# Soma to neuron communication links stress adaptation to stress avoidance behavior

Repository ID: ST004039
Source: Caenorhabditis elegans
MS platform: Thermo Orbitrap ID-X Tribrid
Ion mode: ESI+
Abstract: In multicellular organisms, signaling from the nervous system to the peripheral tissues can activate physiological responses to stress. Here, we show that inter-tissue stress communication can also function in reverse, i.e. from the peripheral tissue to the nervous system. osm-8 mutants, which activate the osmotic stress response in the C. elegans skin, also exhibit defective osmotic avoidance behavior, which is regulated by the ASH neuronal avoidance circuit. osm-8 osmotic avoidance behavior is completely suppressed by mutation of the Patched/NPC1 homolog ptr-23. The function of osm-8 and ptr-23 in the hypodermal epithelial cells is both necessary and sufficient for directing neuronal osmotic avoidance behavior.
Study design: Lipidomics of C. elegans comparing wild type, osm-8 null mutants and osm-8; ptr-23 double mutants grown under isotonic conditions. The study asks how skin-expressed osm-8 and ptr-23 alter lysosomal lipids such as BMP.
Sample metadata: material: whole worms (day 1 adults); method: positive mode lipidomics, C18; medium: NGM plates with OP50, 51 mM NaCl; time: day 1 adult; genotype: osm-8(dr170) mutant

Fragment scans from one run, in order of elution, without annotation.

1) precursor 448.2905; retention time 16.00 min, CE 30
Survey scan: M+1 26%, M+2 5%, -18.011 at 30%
{"mz": [54.9339,88.1119,149.1331,150.8085,340.1039],
 "intensity": [14,100,12,12,12]}

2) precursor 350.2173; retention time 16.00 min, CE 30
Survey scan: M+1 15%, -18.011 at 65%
{"mz": [87.6492,95.7499,109.8396,226.3308],
 "intensity": [100,72,79,82]}

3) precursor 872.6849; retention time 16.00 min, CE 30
{"mz": [118.8575,159.0240,175.1855,184.0730,354.1525,462.8589,715.2042,807.7782],
 "intensity": [19,20,21,100,19,23,21,19]}

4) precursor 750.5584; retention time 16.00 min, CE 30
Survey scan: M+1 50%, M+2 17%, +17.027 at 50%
{"mz": [88.1119,122.0215,184.0724,603.9132],
 "intensity": [100,3,3,3]}

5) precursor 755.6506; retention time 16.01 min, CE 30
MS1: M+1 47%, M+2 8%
{"mz": [88.1120,184.0734,194.1680,257.9079,350.3343,363.2897,364.2912,538.8803,615.5714],
 "intensity": [29,100,27,24,24,71,68,29,49]}

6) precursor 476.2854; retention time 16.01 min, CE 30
{"mz": [59.0604,88.1115,102.1280,133.0861,272.7470,411.2050],
 "intensity": [59,100,73,43,47,44]}

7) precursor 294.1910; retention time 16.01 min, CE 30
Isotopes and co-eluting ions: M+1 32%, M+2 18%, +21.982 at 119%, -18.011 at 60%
{"mz": [52.5471,85.5344,98.2937,109.0123],
 "intensity": [93,85,100,92]}

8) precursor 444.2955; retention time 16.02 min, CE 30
{"mz": [59.0603,88.1120,102.1275,175.7189],
 "intensity": [30,100,39,22]}

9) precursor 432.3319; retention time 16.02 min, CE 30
{"mz": [55.6445,62.3970,80.6369,88.1120,170.6421],
 "intensity": [20,18,16,100,15]}

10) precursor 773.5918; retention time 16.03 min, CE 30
{"mz": [184.0733,632.5690],
 "intensity": [100,5]}

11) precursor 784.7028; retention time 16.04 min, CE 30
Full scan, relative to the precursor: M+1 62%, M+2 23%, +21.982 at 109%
{"mz": [88.1120,184.0747,494.0789,643.5640],
 "intensity": [100,51,31,94]}

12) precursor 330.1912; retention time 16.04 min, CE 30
{"mz": [88.1116,102.8024,135.6335,141.9946,142.3835,164.4834,206.8889,225.6163],
 "intensity": [100,81,70,67,70,66,78,66]}

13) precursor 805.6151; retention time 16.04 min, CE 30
{"mz": [86.0965,184.0732,185.0767,186.0788],
 "intensity": [3,100,11,4]}

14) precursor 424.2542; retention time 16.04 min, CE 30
{"mz": [89.0599,102.1275,133.0859,220.1797],
 "intensity": [100,60,92,68]}

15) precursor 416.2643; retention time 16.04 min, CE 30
{"mz": [84.1221,88.1120,89.0864,139.8445],
 "intensity": [34,100,29,29]}

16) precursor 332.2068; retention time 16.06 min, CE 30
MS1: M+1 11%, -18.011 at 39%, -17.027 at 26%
{"mz": [88.1120,140.8625,195.8346,227.0398],
 "intensity": [100,66,57,59]}

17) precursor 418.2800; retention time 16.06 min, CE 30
{"mz": [59.0601,88.1121,90.0548,97.0644,99.0443],
 "intensity": [42,100,40,35,43]}

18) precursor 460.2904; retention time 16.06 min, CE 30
{"mz": [59.0603,88.1121,119.0856,158.0448,159.0651,270.9742,317.8816,383.3148,424.2170],
 "intensity": [33,100,97,36,87,33,37,68,32]}

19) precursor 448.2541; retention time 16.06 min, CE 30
{"mz": [74.0964,85.9401,88.1119,97.0644],
 "intensity": [19,13,100,18]}

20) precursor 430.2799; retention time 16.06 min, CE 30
{"mz": [67.9127,72.8918,88.1119,102.1273],
 "intensity": [26,23,100,28]}

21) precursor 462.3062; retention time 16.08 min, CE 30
{"mz": [59.0602,88.1120,102.0014,102.1280,106.0408,171.8077,267.0021,268.7169],
 "intensity": [47,100,28,65,28,31,25,29]}

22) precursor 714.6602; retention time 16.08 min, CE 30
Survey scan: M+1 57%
{"mz": [83.0496,95.0496,100.0984,113.0596,173.0811,551.5251],
 "intensity": [12,13,13,100,35,17]}

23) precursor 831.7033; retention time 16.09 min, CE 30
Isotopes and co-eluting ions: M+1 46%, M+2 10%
{"mz": [97.8748,119.8486,121.0446,153.1723,238.2530,250.2527,268.2614,319.0532,359.0086,588.5738,589.5751,606.5817],
 "intensity": [7,6,7,7,17,100,8,7,7,40,9,18]}

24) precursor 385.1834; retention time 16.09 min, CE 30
{"mz": [59.0603,88.1120,97.0646,99.0442,109.0646,223.2354],
 "intensity": [73,100,55,76,90,59]}

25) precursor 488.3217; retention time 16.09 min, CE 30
{"mz": [59.0603,74.0965,88.1120,102.1271,484.3150],
 "intensity": [66,42,100,33,32]}

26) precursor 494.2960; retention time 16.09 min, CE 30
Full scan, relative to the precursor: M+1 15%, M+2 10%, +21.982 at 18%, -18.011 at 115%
{"mz": [60.4341,97.5648,102.1275,168.4351,170.2614,172.9671,227.3351,284.0556],
 "intensity": [65,78,100,71,92,70,83,69]}

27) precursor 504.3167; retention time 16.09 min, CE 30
{"mz": [59.0603,88.1120,124.4079,168.7203,358.4440],
 "intensity": [53,100,36,37,36]}

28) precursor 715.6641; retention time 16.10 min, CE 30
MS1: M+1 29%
{"mz": [81.0698,83.0855,95.0854,97.1010,109.1009,121.1012,135.1166,149.1320,294.3148,307.2995,325.2736,392.2925],
 "intensity": [4,4,5,4,4,4,5,3,6,4,100,18]}

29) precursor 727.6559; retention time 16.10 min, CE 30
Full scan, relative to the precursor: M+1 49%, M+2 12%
{"mz": [95.3671,108.5166,224.9105,433.4169,567.4792],
 "intensity": [100,80,90,95,93]}

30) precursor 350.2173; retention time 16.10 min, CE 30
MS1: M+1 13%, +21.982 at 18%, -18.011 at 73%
{"mz": [55.0152,92.0090,97.0651,240.2121],
 "intensity": [80,81,100,82]}
